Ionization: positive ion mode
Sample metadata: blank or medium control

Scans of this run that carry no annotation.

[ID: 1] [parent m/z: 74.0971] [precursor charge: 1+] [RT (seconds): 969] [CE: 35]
57.071 1%
74.097 100%

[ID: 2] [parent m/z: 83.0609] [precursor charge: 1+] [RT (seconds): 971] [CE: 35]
68.196 2%
80.314 2%
83.061 100%

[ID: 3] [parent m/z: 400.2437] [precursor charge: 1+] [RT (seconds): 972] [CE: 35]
56.921 7%
115.007 9%
144.880 9%
193.134 100%

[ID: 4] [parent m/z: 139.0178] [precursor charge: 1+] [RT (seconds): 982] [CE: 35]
56.965 100%
79.009 13%
95.025 18%
97.065 14%
98.097 20%
111.093 19%
117.023 16%
121.040 29%
121.077 18%
121.101 15%

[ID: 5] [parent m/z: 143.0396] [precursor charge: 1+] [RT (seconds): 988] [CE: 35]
79.019 5%
97.008 16%
100.112 6%
101.072 6%
102.013 7%
102.092 5%
120.024 100%
125.071 6%
143.040 13%

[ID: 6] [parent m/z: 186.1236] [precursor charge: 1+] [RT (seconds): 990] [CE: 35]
66.061 1%
67.055 1%
81.071 2%
121.967 2%
123.081 1%
123.117 1%
128.954 3%
144.928 1%
151.076 2%
186.124 100%

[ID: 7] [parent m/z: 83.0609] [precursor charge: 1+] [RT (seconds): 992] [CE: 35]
67.296 2%
83.061 100%

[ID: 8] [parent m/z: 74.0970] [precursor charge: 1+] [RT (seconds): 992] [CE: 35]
57.071 1%
74.097 100%

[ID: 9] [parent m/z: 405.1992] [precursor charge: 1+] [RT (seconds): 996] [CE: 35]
50.532 16%
51.327 19%
55.341 15%
56.993 16%
70.177 14%
71.578 19%
72.832 15%
84.771 19%
105.552 18%
196.689 20%
335.159 58%
405.198 100%

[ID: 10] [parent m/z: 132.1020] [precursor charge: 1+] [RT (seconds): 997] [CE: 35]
72.082 44%
74.061 36%
86.097 70%
87.045 41%
91.055 100%
91.944 17%
114.092 31%
132.102 51%

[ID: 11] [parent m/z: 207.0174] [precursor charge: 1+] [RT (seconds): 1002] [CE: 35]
73.065 17%
100.025 7%
115.964 100%
120.015 5%
124.087 6%
133.975 35%
142.975 6%
143.031 12%
148.087 5%
156.991 18%
158.012 5%
165.102 4%
165.113 19%

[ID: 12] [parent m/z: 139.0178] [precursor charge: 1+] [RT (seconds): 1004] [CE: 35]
56.966 100%
79.081 11%
81.070 12%
97.077 14%
98.097 22%
111.092 24%
121.040 27%
126.167 12%
135.034 13%

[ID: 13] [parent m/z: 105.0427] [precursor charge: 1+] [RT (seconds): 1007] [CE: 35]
53.896 11%
64.017 16%
87.056 100%

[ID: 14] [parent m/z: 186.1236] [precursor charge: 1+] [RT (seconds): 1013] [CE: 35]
67.055 1%
81.071 2%
120.024 1%
121.967 2%
123.081 2%
125.985 1%
128.954 3%
132.039 1%
140.120 2%
151.076 1%
186.124 100%

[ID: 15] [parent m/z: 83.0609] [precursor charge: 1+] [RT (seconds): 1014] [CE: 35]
51.898 1%
56.050 2%
61.892 1%
83.061 100%

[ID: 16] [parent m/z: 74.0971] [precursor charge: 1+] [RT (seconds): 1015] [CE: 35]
57.071 1%
74.097 100%

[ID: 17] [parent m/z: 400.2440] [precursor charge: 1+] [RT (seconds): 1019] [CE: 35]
67.051 7%
69.955 7%
84.106 8%
111.098 9%
145.086 13%
193.134 100%
295.165 9%
310.857 10%
313.177 17%

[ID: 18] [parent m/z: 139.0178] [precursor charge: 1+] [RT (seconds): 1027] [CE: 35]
51.910 9%
55.082 10%
56.966 100%
67.058 11%
95.024 13%
111.056 16%
121.040 33%
121.077 19%

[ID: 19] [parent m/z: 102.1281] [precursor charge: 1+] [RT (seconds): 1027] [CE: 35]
50.936 1%
58.066 17%
59.061 3%
60.056 2%
60.079 1%
60.082 12%
61.040 12%
61.048 2%
74.097 5%
84.082 2%
91.890 1%
102.128 100%

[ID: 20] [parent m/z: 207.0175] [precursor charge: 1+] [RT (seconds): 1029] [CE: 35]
59.050 5%
73.066 26%
100.024 5%
115.964 100%
116.972 7%
124.088 5%
133.975 46%
142.975 6%
143.030 21%
148.087 6%
156.991 18%
158.011 7%
165.113 21%
165.991 6%
184.002 9%

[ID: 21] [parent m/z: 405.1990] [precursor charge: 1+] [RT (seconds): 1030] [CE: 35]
93.922 15%
97.880 17%
335.158 46%
405.199 100%

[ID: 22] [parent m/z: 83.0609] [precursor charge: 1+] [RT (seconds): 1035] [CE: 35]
51.874 1%
52.275 2%
68.206 2%
71.844 2%
83.061 100%

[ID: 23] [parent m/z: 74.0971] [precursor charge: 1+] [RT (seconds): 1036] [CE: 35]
57.071 1%
74.097 100%

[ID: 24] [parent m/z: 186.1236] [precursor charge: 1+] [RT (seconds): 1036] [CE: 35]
67.055 1%
81.070 1%
81.919 1%
109.066 1%
121.966 1%
123.081 1%
123.117 1%
128.954 2%
140.118 1%
186.124 100%

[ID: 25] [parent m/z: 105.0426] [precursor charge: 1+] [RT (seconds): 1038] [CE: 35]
87.056 100%
95.050 9%

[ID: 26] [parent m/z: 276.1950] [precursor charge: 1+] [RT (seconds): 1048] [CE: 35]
96.104 8%
142.120 9%
156.949 9%
234.185 100%
235.080 11%
276.196 9%

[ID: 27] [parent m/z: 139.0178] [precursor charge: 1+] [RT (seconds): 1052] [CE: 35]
56.966 100%
97.066 17%
97.992 29%
98.097 18%
121.040 31%

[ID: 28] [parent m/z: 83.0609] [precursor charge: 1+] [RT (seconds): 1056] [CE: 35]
52.688 2%
83.061 100%

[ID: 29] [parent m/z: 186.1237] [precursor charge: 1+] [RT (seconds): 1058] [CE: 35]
68.928 1%
76.983 1%
81.070 3%
120.024 1%
123.118 2%
128.953 2%
170.118 2%
186.124 100%

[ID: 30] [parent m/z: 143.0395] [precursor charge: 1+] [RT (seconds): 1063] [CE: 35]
97.008 18%
101.071 5%
102.014 8%
120.024 100%
125.072 8%
143.040 13%

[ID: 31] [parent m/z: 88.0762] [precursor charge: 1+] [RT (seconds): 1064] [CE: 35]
70.066 18%
88.076 100%

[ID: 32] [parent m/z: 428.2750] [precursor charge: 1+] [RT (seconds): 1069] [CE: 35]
58.028 69%
70.271 72%
91.158 74%
93.611 70%
98.762 71%
106.755 81%
112.264 69%
114.205 69%
193.135 100%
230.794 86%

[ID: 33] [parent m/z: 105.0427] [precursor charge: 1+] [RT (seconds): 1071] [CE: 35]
86.121 12%
87.056 100%

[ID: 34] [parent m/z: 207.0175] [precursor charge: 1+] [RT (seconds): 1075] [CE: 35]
68.891 4%
73.066 32%
74.045 5%
83.061 6%
100.025 9%
115.964 100%
124.087 6%
133.975 48%
142.975 6%
143.030 25%
148.088 5%
156.991 23%
158.012 5%
165.114 28%
166.046 6%
184.002 8%

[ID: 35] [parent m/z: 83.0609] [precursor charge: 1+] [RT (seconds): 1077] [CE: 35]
56.050 3%
66.403 2%
83.061 100%

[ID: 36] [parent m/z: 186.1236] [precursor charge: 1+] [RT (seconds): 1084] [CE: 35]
50.902 1%
58.064 1%
62.051 1%
64.021 1%
67.055 2%
81.071 2%
120.023 1%
123.080 1%
123.117 1%
140.118 2%
151.075 2%
186.124 100%

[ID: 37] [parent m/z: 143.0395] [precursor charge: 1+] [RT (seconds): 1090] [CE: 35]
97.008 17%
101.072 5%
102.013 7%
120.024 100%
125.071 5%
143.040 15%

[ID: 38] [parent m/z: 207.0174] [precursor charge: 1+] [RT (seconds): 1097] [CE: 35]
59.050 5%
73.066 34%
83.061 6%
84.044 5%
100.025 9%
115.964 100%
118.036 5%
124.088 7%
133.975 35%
143.031 20%
156.991 16%
161.041 5%
165.113 31%
184.001 6%

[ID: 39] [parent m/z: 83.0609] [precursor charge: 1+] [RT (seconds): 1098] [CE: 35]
63.216 1%
78.709 1%
83.061 100%

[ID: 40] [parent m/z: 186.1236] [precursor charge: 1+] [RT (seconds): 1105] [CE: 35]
81.071 3%
123.117 2%
128.954 2%
140.118 2%
151.076 2%
186.124 100%

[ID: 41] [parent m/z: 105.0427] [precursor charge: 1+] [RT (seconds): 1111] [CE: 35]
56.943 13%
72.111 13%
75.642 14%
87.056 100%
87.499 14%
90.655 14%

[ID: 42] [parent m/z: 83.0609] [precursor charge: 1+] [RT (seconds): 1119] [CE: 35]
52.228 1%
54.045 1%
65.659 1%
66.236 1%
83.061 100%

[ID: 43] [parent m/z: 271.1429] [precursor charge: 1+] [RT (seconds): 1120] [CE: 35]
60.056 12%
212.095 100%
213.097 6%

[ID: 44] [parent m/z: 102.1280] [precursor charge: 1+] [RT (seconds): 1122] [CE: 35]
58.066 18%
60.045 2%
60.079 1%
60.082 10%
61.040 9%
74.097 4%
102.128 100%

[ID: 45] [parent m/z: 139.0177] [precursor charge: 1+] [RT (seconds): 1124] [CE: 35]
56.966 100%
97.066 11%
99.081 10%
106.954 11%
111.036 10%
111.130 9%
116.002 13%
121.076 14%

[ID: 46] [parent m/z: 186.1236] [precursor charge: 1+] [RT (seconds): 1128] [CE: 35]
81.070 2%
95.039 1%
110.969 1%
112.940 1%
117.038 1%
121.966 2%
123.118 2%
140.119 2%
178.163 1%
186.124 100%

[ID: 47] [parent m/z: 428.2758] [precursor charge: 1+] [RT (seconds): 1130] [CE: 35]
66.099 72%
68.899 75%
193.134 89%
408.051 100%

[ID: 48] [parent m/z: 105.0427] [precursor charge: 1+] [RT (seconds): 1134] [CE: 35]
56.915 11%
71.997 17%
87.056 100%

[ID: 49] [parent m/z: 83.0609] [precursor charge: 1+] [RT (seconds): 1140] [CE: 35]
53.599 1%
56.050 1%
59.567 1%
83.061 100%

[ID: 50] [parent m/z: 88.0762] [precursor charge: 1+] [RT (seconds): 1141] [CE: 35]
70.066 17%
88.076 100%

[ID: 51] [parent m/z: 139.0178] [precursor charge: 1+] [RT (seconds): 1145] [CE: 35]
56.966 100%
121.040 10%
122.073 11%
